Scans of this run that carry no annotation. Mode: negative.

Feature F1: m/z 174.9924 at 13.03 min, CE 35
| M/Z | int |
| ----- | ----- |
| 59.0136 | 1000 |
| 57.0650 | 233 |
| 60.0752 | 183 |
| 52.6593 | 169 |
| 63.3161 | 168 |
| 51.2722 | 163 |
| 106.1634 | 158 |
| 51.2788 | 153 |
| 52.5642 | 152 |

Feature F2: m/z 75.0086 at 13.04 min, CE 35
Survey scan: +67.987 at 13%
| M/Z | int |
| ----- | ----- |
| 75.0083 | 1000 |
| 66.6046 | 431 |
| 66.2366 | 415 |
| 51.2913 | 401 |
| 50.4574 | 387 |
| 62.0373 | 373 |
| 63.3092 | 365 |
| 71.5364 | 351 |
| 57.8998 | 331 |
| 53.6066 | 319 |

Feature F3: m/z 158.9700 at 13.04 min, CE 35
| M/Z | int |
| ----- | ----- |
| 59.0135 | 1000 |
| 61.0176 | 59 |
| 60.0168 | 33 |

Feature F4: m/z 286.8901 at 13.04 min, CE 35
| M/Z | int |
| ----- | ----- |
| 227.2015 | 1000 |
| 59.0135 | 649 |
| 261.0722 | 415 |
| 95.1204 | 355 |

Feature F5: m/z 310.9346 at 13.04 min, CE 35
| M/Z | int |
| ----- | ----- |
| 59.0135 | 1000 |
| 183.0117 | 965 |
| 155.0547 | 439 |
| 198.2107 | 416 |
| 135.0663 | 395 |
| 125.8595 | 380 |
| 90.0466 | 358 |
| 73.0268 | 340 |

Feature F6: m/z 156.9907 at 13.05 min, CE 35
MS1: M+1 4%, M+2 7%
| M/Z | int |
| ----- | ----- |
| 59.0135 | 1000 |

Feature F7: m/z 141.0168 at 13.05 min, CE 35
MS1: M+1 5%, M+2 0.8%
| M/Z | int |
| ----- | ----- |
| 59.0135 | 1000 |

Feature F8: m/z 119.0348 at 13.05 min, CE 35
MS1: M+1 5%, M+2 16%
| M/Z | int |
| ----- | ----- |
| 59.0135 | 1000 |

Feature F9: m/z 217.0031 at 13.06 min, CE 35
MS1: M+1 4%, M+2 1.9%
| M/Z | int |
| ----- | ----- |
| 59.0135 | 1000 |
| 174.9920 | 278 |
| 217.0025 | 112 |
| 174.0544 | 61 |
| 118.1048 | 57 |

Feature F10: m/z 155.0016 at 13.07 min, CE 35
| M/Z | int |
| ----- | ----- |
| 59.0135 | 1000 |

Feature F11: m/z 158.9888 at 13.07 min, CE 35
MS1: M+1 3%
| M/Z | int |
| ----- | ----- |
| 59.0135 | 1000 |
| 61.0176 | 46 |

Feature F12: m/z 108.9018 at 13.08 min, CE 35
| M/Z | int |
| ----- | ----- |
| 90.7305 | 1000 |
| 100.7438 | 902 |

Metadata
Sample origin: Vibrio cholerae
Acquired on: Thermo Fusion Orbitrap
This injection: strain: N16961 background; method: hilic neg; material: bacterial cells; factor: mutanat; sample source: Bacterial origin
Title: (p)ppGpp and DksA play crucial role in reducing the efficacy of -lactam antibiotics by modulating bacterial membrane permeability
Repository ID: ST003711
